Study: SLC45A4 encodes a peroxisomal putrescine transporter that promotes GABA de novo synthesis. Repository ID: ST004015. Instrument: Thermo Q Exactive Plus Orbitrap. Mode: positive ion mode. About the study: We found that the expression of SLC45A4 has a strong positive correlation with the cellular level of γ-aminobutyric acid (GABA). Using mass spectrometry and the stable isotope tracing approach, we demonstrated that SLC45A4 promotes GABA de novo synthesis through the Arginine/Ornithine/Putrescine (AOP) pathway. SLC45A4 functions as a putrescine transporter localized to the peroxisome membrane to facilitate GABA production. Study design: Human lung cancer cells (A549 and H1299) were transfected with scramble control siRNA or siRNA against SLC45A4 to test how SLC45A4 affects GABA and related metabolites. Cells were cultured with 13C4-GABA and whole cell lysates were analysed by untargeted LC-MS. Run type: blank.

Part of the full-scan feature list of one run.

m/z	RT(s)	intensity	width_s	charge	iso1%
158.972	363	7.1e4	78	-	-
328.977	363	3.3e4	5	-	-
397.992	364	9.8e4	96	-	-
355.981	364	5.4e4	37	-	-
327.032	364	4.2e4	10	-	-
266.196	364	3.9e4	30	-	-
232.169	364	3.2e4	8	-	-
291.252	364	3.0e4	2	-	-
118.065	364	3.0e4	4	-	-
309.024	364	2.9e4	2	-	-
283.026	364	1.2e5	97	-	-
356.990	364	3.3e4	5	-	-
426.004	364	7.1e4	64	-	-
238.165	364	3.7e4	6	-	-
312.022	364	3.6e4	14	-	-
142.006	364	3.3e4	7	-	-
143.995	365	1.6e5	99	-	-
496.956	365	4.3e4	4	-	-
313.018	365	4.1e4	10	-	-
164.079	365	4.0e4	10	-	-
197.128	365	3.5e4	8	-	-
398.975	365	5.9e4	96	-	-
205.998	365	4.3e4	66	-	-
273.189	365	3.3e4	3	-	-
198.976	365	3.0e4	3	-	-
340.021	365	1.1e5	95	-	-
327.016	366	6.8e4	73	-	-
500.023	366	3.7e4	10	-	-
525.951	366	3.1e4	3	-	-
292.284	366	2.9e4	5	-	-
301.983	366	6.3e4	70	-	-
164.067	366	4.2e4	8	-	-
124.097	366	3.3e4	6	-	-
169.133	366	3.3e4	11	-	-
266.955	366	3.1e4	6	-	-
444.379	366	4.4e4	14	-	-
443.960	366	2.9e4	3	-	-
228.971	367	4.1e4	22	-	-
223.052	367	7.2e4	96	-	-
214.953	367	3.8e4	6	-	-
296.206	367	3.7e4	15	-	-
163.968	367	7.0e4	95	-	-
116.986	367	5.3e4	95	-	-
107.071	367	3.9e4	9	-	-
368.264	367	3.1e4	4	-	-
240.144	367	3.0e4	2	-	-
298.994	368	1.1e5	94	-	-
211.173	368	3.6e4	2	-	-
127.073	368	3.4e4	9	-	-
344.227	368	3.4e4	4	-	-
301.008	368	2.9e4	4	-	-
177.148	369	4.2e4	24	-	-
141.066	369	3.7e4	5	-	-
112.087	369	3.8e4	13	-	-
174.149	369	3.7e4	17	-	-
160.133	369	3.3e4	7	-	-
184.133	369	3.0e4	7	-	-
176.996	369	1.1e5	95	-	-
240.065	369	7.5e4	86	-	-
210.133	370	3.4e4	3	-	-
240.144	370	3.4e4	6	-	-
142.006	370	3.1e4	3	-	-
130.123	370	3.1e4	4	-	-
83.050	370	4.2e4	27	-	-
136.097	370	4.7e4	14	-	-
291.252	370	2.9e4	3	-	-
237.944	371	4.9e4	81	-	-
198.976	371	3.1e4	2	-	-
182.992	371	4.3e4	39	-	-
310.061	371	3.7e4	12	-	-
301.008	371	3.5e4	5	-	-
201.002	371	6.8e4	94	-	-
98.072	372	4.2e4	13	-	-
165.965	372	3.6e4	14	-	-
258.169	372	3.4e4	7	-	-
122.015	372	3.2e4	2	-	-
343.036	372	6.4e4	41	-	-
222.112	372	5.9e4	71	-	-
75.056	372	3.7e4	9	-	-
459.938	372	3.7e4	12	-	-
208.169	372	3.4e4	9	-	-
159.970	373	4.3e4	24	-	-
83.050	373	3.8e4	7	-	-
143.081	373	3.6e4	2	-	-
172.170	373	3.1e4	8	-	-
166.048	373	1.2e5	15	-	-
278.955	373	6.1e4	7	-	-
136.940	373	5.8e4	5	-	-
180.951	373	4.4e4	35	-	-
233.078	373	5.8e4	13	-	-
182.138	373	4.2e4	16	-	-
301.019	373	3.5e4	3	-	-
201.020	373	3.2e4	3	-	-
202.027	374	8.2e4	76	-	-
79.990	374	7.7e4	7	-	-
165.138	374	7.3e4	8	-	-
141.051	374	6.8e4	71	-	-
399.178	374	5.3e4	9	-	-
231.099	374	4.2e4	5	-	-
337.981	374	4.2e4	14	-	-
